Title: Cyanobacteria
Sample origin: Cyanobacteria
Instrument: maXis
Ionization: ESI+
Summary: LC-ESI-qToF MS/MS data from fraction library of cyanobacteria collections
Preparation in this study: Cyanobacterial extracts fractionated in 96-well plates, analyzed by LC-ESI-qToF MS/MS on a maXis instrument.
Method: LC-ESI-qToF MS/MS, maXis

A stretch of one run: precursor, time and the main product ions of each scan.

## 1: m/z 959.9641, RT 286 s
mz rel_int
177.0522 5
349.1981 5
718.1443 4
732.9785 4
755.3747 4
803.2358 4
804.7765 5
809.7538 4
835.8947 4
866.1029 5
877.4034 5
898.7021 5
927.3824 5
959.9679 100

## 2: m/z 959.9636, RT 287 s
mz rel_int
132.9828 4
175.0373 4
226.9557 8
367.1646 5
501.8712 4
696.6528 7
739.6107 5
807.7154 4
820.6924 5
852.6078 5
870.6897 5
897.2410 6
913.8433 5
959.9665 100

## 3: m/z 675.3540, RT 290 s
mz rel_int
152.0789 6
389.1462 6
509.5338 6
513.3005 13
540.9866 7
587.2809 6
600.2640 6
616.5775 7
616.9680 7
672.2607 6
672.8287 9
673.2594 9
673.3373 7
675.3564 100

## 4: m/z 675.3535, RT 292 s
mz rel_int
121.1006 6
269.9485 6
286.9040 7
514.8215 6
525.3063 6
544.3570 6
557.7050 6
592.8287 7
601.3125 7
618.2349 8
652.6233 6
662.0022 6
672.2756 12
675.3544 100

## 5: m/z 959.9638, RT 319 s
mz rel_int
133.9875 4
154.0907 5
291.9524 5
540.8471 5
735.4802 5
745.0163 5
820.8225 5
851.7294 5
863.3103 6
876.9899 5
883.1602 4
925.1402 5
937.1899 4
959.9655 100

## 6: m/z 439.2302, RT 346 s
mz rel_int
138.0215 10
157.0348 6
196.0200 6
198.9989 7
199.1254 8
265.1756 7
300.2057 6
322.1388 7
389.1654 7
403.2048 6
415.1985 7
436.2748 6
437.1913 16
439.2305 100

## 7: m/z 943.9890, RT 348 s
mz rel_int
107.9655 6
226.9583 6
233.1194 7
351.2574 6
353.2708 6
601.2753 6
760.8207 7
825.8021 6
833.5932 7
850.7302 7
876.8008 9
890.5331 6
920.4721 7
943.9938 100

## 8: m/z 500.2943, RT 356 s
mz rel_int
135.0586 7
226.9473 8
241.0288 7
320.6864 6
371.1831 6
433.2410 9
451.2355 7
453.2672 9
462.4876 6
490.3136 6
490.9529 6
498.2164 5
498.3282 7
500.2968 100

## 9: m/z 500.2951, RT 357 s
mz rel_int
121.0742 4
133.0858 4
158.9661 5
177.1119 6
191.1059 4
209.1147 6
265.1625 4
433.7428 4
489.8094 5
497.3412 5
497.8059 4
498.2995 5
498.3345 4
500.2955 100

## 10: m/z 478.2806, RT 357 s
mz rel_int
121.0720 6
127.0326 6
177.1102 7
193.1104 6
232.1331 6
270.1510 8
319.0063 6
387.1458 7
411.2270 9
411.7259 6
446.2099 6
475.4480 6
476.3555 7
478.2829 100

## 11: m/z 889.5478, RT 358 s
mz rel_int
226.9720 6
275.1629 7
277.2468 7
356.9051 6
463.2498 8
612.7769 8
685.2153 6
686.4193 6
740.2755 6
756.6871 7
772.2550 7
813.9142 6
888.0074 8
889.5497 100

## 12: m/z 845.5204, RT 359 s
mz rel_int
175.0976 5
223.0920 4
226.9434 4
238.1114 4
275.1431 4
315.1821 5
407.7575 4
746.7989 5
759.3666 4
763.8318 4
765.4944 4
809.0006 4
827.3356 5
845.5217 100

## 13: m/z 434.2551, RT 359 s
mz rel_int
91.0605 3
138.0215 2
166.0907 2
177.1049 2
254.8737 2
303.0851 2
350.9068 3
378.2258 3
407.2130 3
423.2779 3
428.3434 4
431.7508 2
432.2574 5
434.2553 100

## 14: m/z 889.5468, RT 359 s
mz rel_int
256.7295 6
389.9273 7
405.1253 5
555.9619 5
639.3589 7
651.6721 6
654.6224 8
671.2153 5
780.1790 5
799.0939 6
842.3566 5
876.9129 5
886.5853 6
889.5458 100

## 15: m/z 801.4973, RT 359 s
mz rel_int
183.0824 6
189.0551 5
312.8824 4
364.8792 6
387.1340 5
606.6680 4
676.8269 4
687.7108 5
712.7451 4
723.8777 4
735.7498 4
742.7089 4
753.2005 4
801.4975 100

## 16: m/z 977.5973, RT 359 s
mz rel_int
260.2141 9
288.1896 8
312.1787 7
422.1214 9
514.3063 7
610.2471 10
611.6786 7
842.8361 8
866.5527 8
883.8755 8
914.1246 8
919.4459 10
948.5447 8
977.6020 100

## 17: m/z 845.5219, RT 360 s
mz rel_int
159.1192 2
243.9204 1
245.0905 2
249.0449 2
288.9232 1
476.2947 2
536.2372 1
581.3431 2
731.3456 1
757.0156 2
808.0058 3
841.5690 2
842.5608 2
845.5222 100

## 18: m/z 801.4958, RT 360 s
mz rel_int
279.1590 1
298.9173 1
371.2330 1
429.2708 1
523.1594 1
592.7479 1
669.1389 1
671.3700 1
685.3768 1
718.0153 1
722.4540 1
797.5463 1
798.5444 1
801.4963 100

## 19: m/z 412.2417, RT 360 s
mz rel_int
103.0692 3
147.0235 2
149.1306 2
173.0886 2
177.1155 2
214.1199 2
251.1349 2
336.1482 3
338.2631 3
371.2100 2
373.2528 2
390.9734 2
410.7267 3
412.2439 100

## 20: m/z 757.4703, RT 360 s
mz rel_int
88.0432 2
199.0915 2
318.1785 3
375.1972 3
419.0478 2
446.3445 2
456.7741 2
460.8241 2
601.2582 2
643.3308 2
699.8387 2
745.3365 2
754.8103 2
757.4694 100

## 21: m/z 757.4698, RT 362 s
mz rel_int
753.5200 1
754.5281 1
757.4706 100

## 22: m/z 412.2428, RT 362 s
mz rel_int
155.1028 2
165.0916 3
166.0907 2
168.1027 2
175.0449 2
175.1028 2
221.1318 2
315.1743 2
317.7633 2
336.1153 2
345.1960 2
371.1609 2
409.7351 5
412.2425 100

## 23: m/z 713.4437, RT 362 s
mz rel_int
89.0658 1
155.0681 1
200.1010 2
233.1924 1
261.1010 1
300.0367 1
435.0717 1
441.9151 1
477.8684 1
509.8789 1
522.1356 1
598.6938 1
682.7324 2
713.4430 100

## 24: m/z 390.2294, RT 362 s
mz rel_int
165.0871 3
177.1102 3
190.2337 3
199.1196 3
209.1198 3
236.1621 3
276.9585 3
279.1523 3
368.0836 3
380.6994 3
387.2288 4
387.7206 6
388.2167 3
390.2287 100

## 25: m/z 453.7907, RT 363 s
mz rel_int
89.0602 37
177.1146 69
233.1937 49
274.1338 39
276.7300 40
277.2160 66
321.2462 46
366.2586 44
389.2184 100
390.2221 39
412.0976 37
413.2741 45
451.2440 42
453.7922 75

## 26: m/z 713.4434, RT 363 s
mz rel_int
713.4436 100
713.5916 1

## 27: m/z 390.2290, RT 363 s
mz rel_int
91.0775 1
118.0491 1
121.0658 1
133.0843 2
137.0597 2
199.1336 2
209.1197 2
221.1371 4
265.9960 2
387.2190 4
387.7263 4
387.9348 1
388.2206 2
390.2298 100

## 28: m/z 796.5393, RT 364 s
mz rel_int
133.0853 14
159.1201 7
191.1020 5
233.1905 13
235.2026 6
277.2139 12
278.2175 5
289.1227 5
409.2216 5
551.3020 8
665.0056 5
779.4875 9
780.5439 7
796.5416 100

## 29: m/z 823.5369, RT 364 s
mz rel_int
147.0781 9
165.0969 8
247.1513 10
275.2103 10
277.2148 18
356.6869 9
416.2613 8
571.7657 9
757.4658 100
757.5812 11
758.4691 39
759.4705 11
820.4667 23
823.5363 26

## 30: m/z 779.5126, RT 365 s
mz rel_int
121.0698 19
133.0941 12
163.1083 15
220.1232 18
221.1387 16
233.1900 17
234.2056 12
277.2122 16
353.2206 22
713.4426 100
714.4494 51
735.5001 13
775.4514 11
779.5151 62

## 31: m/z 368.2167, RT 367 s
mz rel_int
123.0423 4
160.0774 4
193.0608 5
227.1535 5
238.1331 5
266.1198 4
274.1307 4
306.3409 4
327.8475 6
359.2405 6
365.2057 10
365.7084 7
366.2101 8
368.2166 100

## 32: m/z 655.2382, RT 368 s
mz rel_int
495.2336 5
504.2221 6
523.1965 15
534.2255 6
539.2301 11
540.2346 12
551.2250 6
552.2342 7
553.2085 15
568.2328 40
569.2374 13
595.2122 7
609.2318 6
655.2392 100

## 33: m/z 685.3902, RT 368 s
mz rel_int
107.9697 5
226.9556 7
321.1180 5
492.1094 4
494.7577 5
516.3083 4
597.3394 6
599.2497 5
641.3522 9
642.3535 6
648.3591 4
651.2409 5
652.8571 4
685.3925 100

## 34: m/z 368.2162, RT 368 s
mz rel_int
137.0902 8
238.1086 9
251.1193 15
259.1111 8
288.1560 8
311.1144 8
316.2008 7
327.2013 9
343.1913 8
352.1759 8
359.1273 8
365.2167 9
366.2114 13
368.2161 100

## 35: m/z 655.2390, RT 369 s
mz rel_int
497.2170 2
505.2230 2
509.2151 1
523.1926 4
533.2158 3
539.2304 5
540.2314 4
551.2231 2
553.2052 4
554.2090 3
568.2333 9
569.2339 3
596.2289 1
655.2402 100

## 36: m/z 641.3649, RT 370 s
mz rel_int
147.0838 4
158.9888 4
201.1949 3
311.2581 3
345.1813 3
451.3456 3
498.1721 3
509.1782 3
527.2373 3
560.2456 3
581.1849 3
599.2786 3
601.7465 3
641.3663 100

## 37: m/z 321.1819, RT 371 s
mz rel_int
167.0798 6
229.8672 6
242.2827 8
244.0168 6
245.0937 6
259.0981 6
260.1062 8
260.2977 6
261.0883 6
277.0954 9
299.6749 7
319.1387 10
319.2218 10
321.1819 100

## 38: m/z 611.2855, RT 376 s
mz rel_int
226.9479 10
287.2545 9
421.2441 19
426.1837 9
465.2254 15
466.2254 12
494.2637 12
523.2306 11
537.2411 9
538.2560 13
539.2587 15
563.2081 9
567.2925 14
611.2873 100

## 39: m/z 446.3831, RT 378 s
mz rel_int
166.0857 5
198.2052 5
200.1574 5
210.1141 8
243.1533 6
282.1801 6
337.1709 7
373.6801 5
412.2443 13
412.7413 5
413.2380 6
417.6762 5
419.1785 11
446.3828 100

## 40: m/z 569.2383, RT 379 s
mz rel_int
282.9092 8
330.9139 9
436.0603 7
495.2045 7
511.2056 7
525.2272 12
526.2129 17
541.2507 7
541.8378 7
551.0032 9
554.2130 11
566.3574 8
567.2346 10
569.2381 100

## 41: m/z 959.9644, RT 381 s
mz rel_int
88.0880 6
255.1090 11
284.2131 5
415.1295 6
507.9798 5
583.0049 7
634.3113 5
675.7868 6
677.6973 6
704.3692 6
791.2983 5
877.4202 6
899.2023 5
959.9654 100

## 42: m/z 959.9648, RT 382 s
mz rel_int
225.0914 8
226.9676 8
275.2061 10
455.1425 8
532.2034 8
694.5369 10
800.9075 9
851.1550 8
869.7263 11
880.3238 7
894.7442 7
919.9297 8
941.4911 7
959.9634 100

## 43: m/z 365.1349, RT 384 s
mz rel_int
145.0537 5
212.1096 5
226.9474 14
230.9490 6
237.1728 7
251.1162 6
253.2085 5
277.1245 5
286.3219 5
287.0692 6
308.1411 5
317.1565 6
363.2147 6
365.1358 100

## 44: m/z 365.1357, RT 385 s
mz rel_int
121.0678 10
158.9656 10
176.9913 10
177.0257 9
252.1108 12
303.3767 11
308.1517 15
317.1680 13
325.7536 11
327.1994 15
337.9355 11
362.2352 14
363.2459 11
365.1356 100

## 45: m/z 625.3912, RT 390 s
mz rel_int
376.8530 3
457.0634 3
492.2414 4
547.2737 4
551.7931 3
564.2900 3
576.2579 3
579.2957 5
580.2979 3
587.2945 3
606.8494 3
623.2874 49
623.7447 3
625.3907 100

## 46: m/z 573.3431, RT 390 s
mz rel_int
177.1128 7
243.1503 8
294.9458 12
312.2702 10
317.1498 10
386.1752 8
459.0697 8
533.8708 9
534.8370 10
540.4766 7
552.3168 7
553.3229 9
571.3710 8
573.3402 100

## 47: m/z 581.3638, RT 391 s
mz rel_int
177.1197 4
210.1140 4
226.9555 4
232.1269 4
333.2152 5
439.6839 4
451.2019 4
480.7663 5
539.2646 8
551.3338 7
567.8561 5
579.3227 5
579.7573 5
581.3667 100

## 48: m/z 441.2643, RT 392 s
mz rel_int
160.0471 8
177.1110 17
178.1395 7
224.9151 7
257.1316 7
271.1465 8
291.1232 7
367.2022 7
371.1603 7
409.2139 9
424.8904 7
438.2567 7
439.7423 7
441.2641 100

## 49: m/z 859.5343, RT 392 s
mz rel_int
158.9687 8
334.8687 8
464.1458 9
544.3102 9
555.3007 8
564.2430 7
568.3115 8
569.8688 8
689.9440 7
782.5105 7
855.5980 7
856.4515 7
858.0026 7
859.5375 100

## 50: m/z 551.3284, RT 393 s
mz rel_int
175.1003 2
177.1103 3
265.1605 4
356.2138 2
477.7653 3
481.2684 2
519.2640 2
526.9939 3
536.5280 2
540.3475 3
540.8384 3
548.8525 3
549.3517 6
551.3301 100

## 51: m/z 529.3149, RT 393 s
mz rel_int
166.0883 4
188.1006 10
195.1377 4
210.1285 4
221.1344 5
262.9086 5
273.1364 4
333.2209 5
365.3549 4
437.2085 7
463.2844 4
499.0078 5
526.8376 4
529.3158 100

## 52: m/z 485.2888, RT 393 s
mz rel_int
177.1103 4
209.1199 3
243.1533 5
273.1436 3
313.2724 5
365.1419 4
411.7266 3
423.9679 4
441.4888 4
463.2544 3
474.7925 4
475.8043 4
482.8241 5
485.2891 100

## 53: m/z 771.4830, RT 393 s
mz rel_int
198.9625 9
226.9494 21
227.9551 7
321.0823 8
352.8485 8
463.7729 8
644.2251 9
655.7691 7
685.3824 7
694.7727 9
730.6412 8
754.6194 7
769.4674 11
771.4836 100

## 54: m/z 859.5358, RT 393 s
mz rel_int
133.0882 6
155.0682 6
226.9495 6
244.1319 6
313.2207 6
484.8949 6
537.2429 6
593.7324 7
653.0859 7
701.3038 5
789.3795 6
797.1490 6
799.5615 6
859.5343 100

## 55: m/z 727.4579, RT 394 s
mz rel_int
200.1434 7
299.9232 7
336.9517 7
453.1192 8
512.7687 10
536.2791 8
551.3353 8
572.8757 10
592.4091 9
663.2777 8
663.3649 8
674.3467 9
725.4291 14
727.4533 100

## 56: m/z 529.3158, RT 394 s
mz rel_int
177.1121 2
199.1272 2
210.1183 2
221.1408 2
247.2047 2
399.7513 2
455.7511 3
463.2905 2
466.7836 2
518.3281 2
518.8320 4
526.8405 3
527.3367 4
529.3156 100

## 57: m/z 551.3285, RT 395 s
mz rel_int
477.2583 3
485.2929 3
497.8081 3
507.8096 3
527.0060 3
539.5038 3
540.3428 4
540.5002 3
540.8418 3
548.3204 3
548.8589 4
549.2496 3
549.3494 5
551.3285 100

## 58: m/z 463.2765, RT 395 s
mz rel_int
121.0655 4
133.0905 4
188.1040 3
190.1322 4
226.1496 4
303.1477 4
349.1421 3
361.2047 4
452.2977 4
452.7790 4
460.2601 4
460.7560 6
460.8026 4
463.2764 100

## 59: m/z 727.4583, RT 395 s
mz rel_int
243.1626 6
306.1283 5
442.1623 6
458.9080 6
507.1504 6
526.8080 5
600.2537 6
631.7476 5
649.4661 9
653.7167 6
712.7243 5
725.4136 7
725.6357 6
727.4581 100

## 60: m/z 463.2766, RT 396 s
mz rel_int
121.0655 2
122.0661 2
133.0872 2
141.1584 2
177.1133 3
205.0784 2
221.1373 2
312.0980 2
353.2112 3
389.2114 2
398.6894 2
452.2828 3
460.2762 3
463.2765 100

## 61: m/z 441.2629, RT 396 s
mz rel_int
146.0886 3
171.0704 3
177.1045 3
183.0394 3
199.9885 3
305.9750 3
367.1984 3
367.7135 4
369.1958 3
410.2533 3
436.9795 3
438.2660 3
438.7592 4
441.2631 100

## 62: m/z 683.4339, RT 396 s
mz rel_int
155.0681 5
207.0441 5
277.2005 5
348.1757 6
438.7912 7
507.7982 6
544.8862 5
605.4337 5
629.1937 5
671.7623 5
679.4706 6
680.4203 7
681.4174 5
683.4345 100

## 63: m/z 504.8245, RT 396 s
mz rel_int
133.0856 40
199.1225 41
254.1475 41
372.2462 44
407.1971 47
433.7422 41
443.2552 38
453.2547 39
454.2807 39
485.7717 40
496.3144 100
496.8117 59
498.8254 42
504.8285 41

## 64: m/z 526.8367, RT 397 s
mz rel_int
199.1253 55
208.9357 47
249.2241 50
309.1724 58
397.7243 67
408.2361 55
411.3344 46
455.7539 70
463.2800 53
466.8855 46
506.7335 56
513.7695 60
519.3269 68
526.8314 100

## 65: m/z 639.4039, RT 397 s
mz rel_int
341.8687 8
357.1723 8
391.2019 8
423.1772 9
453.2292 8
460.2477 8
467.3888 9
492.2593 10
500.1421 11
538.2581 8
555.2350 13
582.5245 8
637.3950 8
639.4024 100

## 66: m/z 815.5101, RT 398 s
mz rel_int
226.9525 2
248.2071 2
352.8896 2
353.9073 2
396.2689 1
435.1051 1
519.7736 2
535.0767 2
589.4697 2
731.4052 2
738.9442 1
789.4855 1
793.2089 2
815.5126 100

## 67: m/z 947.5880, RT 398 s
mz rel_int
226.9525 4
247.2047 3
336.9187 3
503.2449 4
544.2685 3
602.3424 3
629.8180 5
859.6767 4
926.5513 3
943.6302 4
944.0063 8
944.0717 3
944.9949 7
947.5888 100

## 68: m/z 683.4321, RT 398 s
mz rel_int
157.1022 2
299.1205 2
325.1716 2
361.9957 2
494.1910 2
537.2335 2
553.2577 2
570.9907 2
609.0826 2
611.3443 3
629.7581 3
680.4834 4
681.4242 5
683.4329 100

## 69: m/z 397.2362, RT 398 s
mz rel_int
121.0633 7
123.1240 7
156.1432 10
177.1142 10
180.9825 8
210.1169 7
224.8793 8
267.1629 7
318.2142 7
339.1913 7
340.2257 10
387.2478 9
394.2311 9
397.2370 100

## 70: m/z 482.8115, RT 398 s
mz rel_int
175.9203 28
188.1055 25
210.1140 39
247.2057 33
313.2687 32
411.2267 100
411.3546 26
411.7316 48
420.2467 34
422.2199 26
438.2327 28
474.2932 89
474.7980 55
481.2771 26

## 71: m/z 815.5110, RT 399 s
mz rel_int
226.9516 1
331.2837 1
500.8192 1
579.6011 1
629.2890 1
654.3125 1
769.0291 1
811.5651 1
812.5626 1
815.5136 100

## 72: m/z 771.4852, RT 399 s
mz rel_int
257.1446 1
262.1476 1
301.1793 1
438.1538 1
443.1256 1
509.2999 1
608.2875 1
645.7924 1
648.7850 1
696.9098 1
697.6088 1
743.3173 1
769.4082 2
771.4861 100

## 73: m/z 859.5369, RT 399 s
mz rel_int
133.0860 1
247.2048 1
318.9355 1
602.7874 1
612.3292 1
642.1356 1
723.6054 1
732.8058 1
774.4402 1
781.5147 1
790.8847 1
855.1954 1
857.6021 1
859.5381 100

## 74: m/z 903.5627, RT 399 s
mz rel_int
158.9638 1
163.1338 1
248.2104 1
362.9167 2
504.1699 2
660.4362 2
753.1989 2
779.8853 2
788.4014 2
845.3292 2
899.6144 3
901.5620 2
902.0283 2
903.5642 100

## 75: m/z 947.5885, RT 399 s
mz rel_int
162.9534 5
472.3765 5
515.3049 5
638.2932 5
669.5978 6
754.3627 5
850.7021 5
859.8931 5
863.3050 6
875.5352 8
943.9732 8
944.9789 6
945.0038 6
947.5882 100

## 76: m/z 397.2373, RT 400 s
mz rel_int
155.1004 9
165.0997 7
193.1245 6
281.1013 7
289.1029 7
304.9039 7
331.1760 6
355.2942 6
357.1612 6
391.3006 7
394.7324 13
395.2080 6
395.3901 8
397.2365 100

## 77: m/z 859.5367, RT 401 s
mz rel_int
243.1225 1
757.1864 1
773.4374 1
854.5846 1
855.5832 1
856.6005 1
857.5894 1
859.5391 100

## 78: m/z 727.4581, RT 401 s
mz rel_int
167.1083 1
170.0958 1
226.9647 1
227.1296 1
287.1391 2
332.1574 1
451.1812 1
543.8604 1
572.8856 1
631.6530 1
641.3363 2
683.8414 1
718.0269 1
727.4603 100

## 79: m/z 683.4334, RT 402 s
mz rel_int
200.1024 1
223.1339 1
226.9441 1
287.1508 1
331.1737 1
464.2663 1
549.2172 1
565.2119 1
597.3446 2
598.2428 2
599.2463 1
611.8271 1
620.2151 1
683.4341 100

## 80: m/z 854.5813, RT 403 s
mz rel_int
133.0906 18
147.1009 17
175.1083 16
292.2384 18
345.1891 17
362.9244 26
419.2182 15
588.8687 17
631.7831 16
736.3286 17
773.4401 16
809.0180 16
837.5466 20
854.5807 100

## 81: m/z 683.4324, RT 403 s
mz rel_int
287.1470 1
597.3241 1
679.4832 1
683.4348 100

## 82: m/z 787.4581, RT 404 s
mz rel_int
158.9663 9
219.1205 5
291.2252 6
302.8672 5
325.1574 6
371.1567 5
430.9347 5
568.8908 5
617.7539 6
655.8407 5
696.4265 5
743.4197 6
784.4936 5
787.4576 100

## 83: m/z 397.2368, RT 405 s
mz rel_int
72.0136 1
107.9656 2
165.0919 2
193.1133 2
199.0888 2
209.1170 1
233.0682 2
263.1283 1
287.1500 2
297.2989 2
394.2318 2
394.7321 3
395.2316 2
397.2384 100

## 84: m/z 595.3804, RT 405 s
mz rel_int
121.1027 3
215.0881 5
233.1256 3
280.1243 3
287.1534 3
319.2019 3
407.4483 3
442.1497 3
469.2512 3
512.9037 4
548.3576 3
569.0045 3
587.8206 3
595.3817 100

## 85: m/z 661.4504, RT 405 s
mz rel_int
121.0642 18
133.0834 25
175.0962 20
177.1141 25
209.1170 17
221.1404 15
247.2058 13
273.2166 12
291.2329 39
292.2353 20
335.2614 15
535.3163 15
617.4115 14
661.4497 100

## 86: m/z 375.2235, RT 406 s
mz rel_int
145.0201 3
147.0838 3
149.0990 3
212.0717 3
219.0762 4
244.9567 3
283.2577 4
313.8163 3
335.1601 3
350.6945 3
365.2064 4
372.7188 9
373.2146 4
375.2259 100

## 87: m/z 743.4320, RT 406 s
mz rel_int
183.1067 4
226.9489 6
256.1591 5
293.2052 5
299.1859 5
350.0016 6
399.2778 5
409.1682 4
636.2076 5
698.8706 4
699.3904 5
710.3563 4
719.2855 4
743.4338 100

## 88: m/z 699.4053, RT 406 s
mz rel_int
133.0882 6
177.9350 6
226.9550 6
342.2184 6
372.2194 6
419.1787 9
420.1878 11
423.7998 7
498.8699 6
583.2357 6
605.2866 6
614.2956 6
662.6011 6
699.4070 100

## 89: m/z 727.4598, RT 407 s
mz rel_int
723.5031 1
727.4613 100

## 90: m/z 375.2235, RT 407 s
mz rel_int
165.0955 3
186.0731 3
238.8953 3
253.1482 3
259.0469 3
301.1432 5
371.9199 3
372.2201 6
372.7232 4
373.2090 5
373.2568 3
373.3042 3
373.7184 4
375.2232 100

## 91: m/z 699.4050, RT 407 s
mz rel_int
195.9977 3
226.9604 3
295.0724 4
319.0064 4
342.8285 3
372.1656 4
419.1913 6
430.9010 3
567.3487 4
612.8067 4
615.1049 4
623.1425 3
671.1795 4
699.4062 100
